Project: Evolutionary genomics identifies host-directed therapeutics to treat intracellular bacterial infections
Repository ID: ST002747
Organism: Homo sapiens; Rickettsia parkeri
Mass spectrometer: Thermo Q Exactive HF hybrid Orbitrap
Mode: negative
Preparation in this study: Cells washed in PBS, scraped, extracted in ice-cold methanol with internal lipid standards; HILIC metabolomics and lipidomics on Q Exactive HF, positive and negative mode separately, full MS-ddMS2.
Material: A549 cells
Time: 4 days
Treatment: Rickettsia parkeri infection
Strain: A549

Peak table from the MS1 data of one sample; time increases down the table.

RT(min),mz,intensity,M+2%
2.52,443.2390,2.2e5,-
2.53,347.2203,2.2e5,-
2.54,611.5088,2.5e5,-
2.54,411.2516,2.3e5,-
2.55,301.7888,3.8e5,-
2.55,538.2686,2.1e5,-
2.55,548.2974,8.6e5,-
2.55,630.3009,3.1e5,-
2.55,983.6096,2.3e5,-
2.56,562.3129,1.4e6,8
2.56,463.2890,1.1e6,-
2.56,565.2880,3.6e5,-
2.56,961.6275,3.1e5,-
2.56,389.2466,3.0e5,41
2.57,413.2909,9.1e5,-
2.57,644.3168,4.4e5,-
2.57,549.3008,2.3e5,-
2.57,558.3203,9.9e5,5
2.57,399.2750,4.3e5,-
2.62,423.2786,4.1e5,-
2.64,608.3945,3.5e5,-
2.66,327.2906,2.4e5,-
2.66,594.3787,2.8e5,-
2.68,449.2911,2.1e5,-
2.69,463.3072,3.7e5,-
2.70,439.3066,1.2e6,-
2.70,425.2912,6.2e5,-
2.70,545.3538,5.0e5,-
2.70,317.2485,4.8e5,-
2.70,527.3429,2.3e5,-
2.70,422.2915,1.9e5,-
2.70,415.2622,4.3e5,33
2.71,546.3569,1.8e5,-
2.72,506.3254,3.8e5,-
2.72,387.2520,3.0e5,-
2.80,365.2462,1.4e6,-
2.81,566.3831,1.7e6,-
2.81,552.3676,1.3e6,-
2.81,381.3373,5.9e5,-
2.81,506.3247,3.5e5,-
2.81,372.2752,3.2e5,-
2.81,648.3863,1.9e5,-
2.81,403.3065,1.8e5,-
2.82,585.5108,6.5e5,-
2.82,492.3452,2.2e5,-
2.82,419.2391,1.0e6,-
2.82,533.4550,4.6e5,-
2.82,495.2257,3.1e5,-
2.83,587.5081,1.0e6,-
2.83,615.4582,6.8e5,-
2.83,405.2230,4.5e5,-
2.83,501.2422,4.0e5,-
2.83,352.2129,3.6e5,-
2.84,695.3123,1.1e6,-
2.84,681.2976,9.1e5,-
2.84,505.3754,8.4e5,-
2.84,463.3282,7.8e5,-
2.84,444.3151,5.0e5,-
2.84,309.1732,4.0e5,-
2.84,534.3200,3.8e5,-
2.84,323.2202,8.5e5,-
2.84,413.2221,5.9e5,-
2.84,698.2873,5.6e5,-
2.84,561.4887,5.5e5,-
2.84,449.3122,5.1e5,-
2.84,358.1510,4.4e5,-
2.85,373.2357,1.4e6,-
2.85,635.5269,1.4e6,-
2.85,633.4875,8.6e5,-
2.85,390.2261,5.8e5,-
2.85,236.1049,5.1e5,-
2.85,455.2386,4.9e5,-
2.86,490.2995,1.0e6,-
2.86,401.2363,9.2e5,-
2.86,469.2545,7.9e5,-
2.86,491.3590,7.2e5,-
2.86,233.1544,3.4e5,-
2.87,228.0696,5.2e5,-
2.87,554.3829,1.1e6,-
2.87,339.2328,1.0e6,-
2.87,417.3223,6.0e5,-
2.88,442.2808,8.1e5,-
2.88,549.2928,4.1e5,-
2.89,546.3182,1.6e6,-
2.89,532.3026,6.5e5,-
2.89,628.3215,6.0e5,-
2.89,463.2889,6.5e5,-
2.89,337.2747,3.2e5,-
2.89,614.3060,3.1e5,-
2.90,293.2487,1.2e6,-
2.90,655.4221,2.2e5,-
2.92,427.3216,8.3e5,-
2.94,441.2776,3.7e5,-
2.94,470.3308,1.9e5,-
2.95,442.2815,1.9e5,-
2.96,466.3301,1.4e6,-
2.96,484.3058,9.3e5,-
2.96,451.3062,4.0e5,-
2.96,548.3347,2.4e5,-
2.96,611.5263,2.2e5,-
2.97,418.2810,2.9e5,-
2.98,637.5425,1.7e6,15
2.99,393.2945,3.3e5,-
3.00,413.2672,2.6e5,-
3.00,312.1720,2.0e5,-
3.00,294.1789,5.8e5,-
3.00,298.1297,2.8e5,-
3.00,400.2966,2.0e5,-
3.01,367.2439,1.4e6,50
3.01,366.2262,5.4e5,-
3.01,301.7930,5.3e5,-
3.01,513.2423,4.3e5,-
3.01,586.4903,4.3e5,-
3.01,521.2411,3.3e5,-
3.02,377.2365,1.1e6,-
3.02,667.4903,9.7e5,-
3.02,490.3303,4.5e5,-
3.02,250.1447,4.1e5,-
3.02,473.2825,3.9e5,-
3.02,344.1355,2.6e5,-
3.02,445.2547,1.6e6,-
3.02,466.3002,9.7e5,-
3.02,431.2391,9.7e5,-
3.02,439.2377,5.7e5,-
3.02,358.1513,5.6e5,-
3.02,727.6113,5.1e5,-
3.02,279.9317,4.0e5,-
3.02,309.1734,3.7e5,-
3.02,369.3008,3.6e5,-
3.02,381.1740,3.4e5,-
3.02,379.2252,3.2e5,-
3.03,585.4866,1.0e6,-
3.03,327.2542,6.0e5,-
3.03,685.5635,4.9e5,-
3.03,527.2580,4.9e5,-
3.03,221.1542,3.8e5,-
3.03,423.2603,2.8e5,-
3.04,560.3359,3.7e5,-
3.04,675.3905,2.7e5,-
3.04,580.3868,2.5e5,-
3.05,422.3505,4.5e5,-
3.05,236.1051,3.9e5,-
3.05,338.1974,2.0e5,-
3.05,309.2799,2.8e5,-
3.05,393.2600,2.4e5,-
3.06,508.3496,5.3e5,-
3.07,453.3225,8.9e5,-
3.07,429.2775,3.9e5,-
3.07,440.3101,2.5e5,-
3.08,633.3444,3.1e5,-
3.09,629.3111,6.1e5,-
3.10,242.1759,9.1e5,-
3.10,1035.6005,4.8e5,-
3.10,494.1060,1.5e6,-
3.10,492.1088,1.4e6,-
3.10,989.6703,1.3e6,25
3.10,797.5803,1.3e6,20
3.10,563.2733,8.6e5,-
3.10,615.2956,5.8e5,-
3.10,549.3371,5.3e5,-
3.10,1441.8921,5.1e5,-
3.10,1018.7216,4.6e5,-
3.10,450.3151,3.7e5,-
3.10,623.2939,3.1e5,-
3.11,393.2848,3.1e5,-
3.11,269.2123,2.6e5,-
3.12,378.2761,1.2e6,-
3.12,424.3067,8.4e5,-
3.12,301.7882,6.4e5,-
3.12,650.3560,6.2e5,-
3.12,339.1997,5.4e5,-
3.12,266.1511,2.3e5,-
3.13,550.2829,1.4e6,-
3.13,301.7941,7.7e5,-
3.13,417.2778,5.4e5,-
3.13,523.2633,5.3e5,-
3.13,449.3484,3.3e5,-
3.15,462.2901,7.9e5,-
3.16,956.1220,4.6e5,-
3.16,462.3263,2.3e5,-
3.17,448.3105,2.0e5,-
3.17,492.3155,2.4e5,-
3.18,389.2676,8.5e5,-
3.18,639.5413,7.4e5,14
3.18,471.2705,3.5e5,-
3.18,375.2518,2.9e5,-
3.18,403.2521,2.8e5,-
3.18,457.2549,2.5e5,-
3.19,690.1832,1.0e6,-
3.19,524.3232,2.6e5,-
3.20,512.2868,2.5e5,-
3.20,405.2657,2.3e5,-
3.21,467.3204,1.2e6,-
3.21,634.2970,9.5e5,-
3.21,351.2517,2.2e5,-
3.21,601.5243,1.9e5,-
3.22,544.3861,1.8e5,-
3.22,580.3626,4.4e5,-
3.22,386.3281,2.1e5,-
3.23,451.3097,8.5e5,-
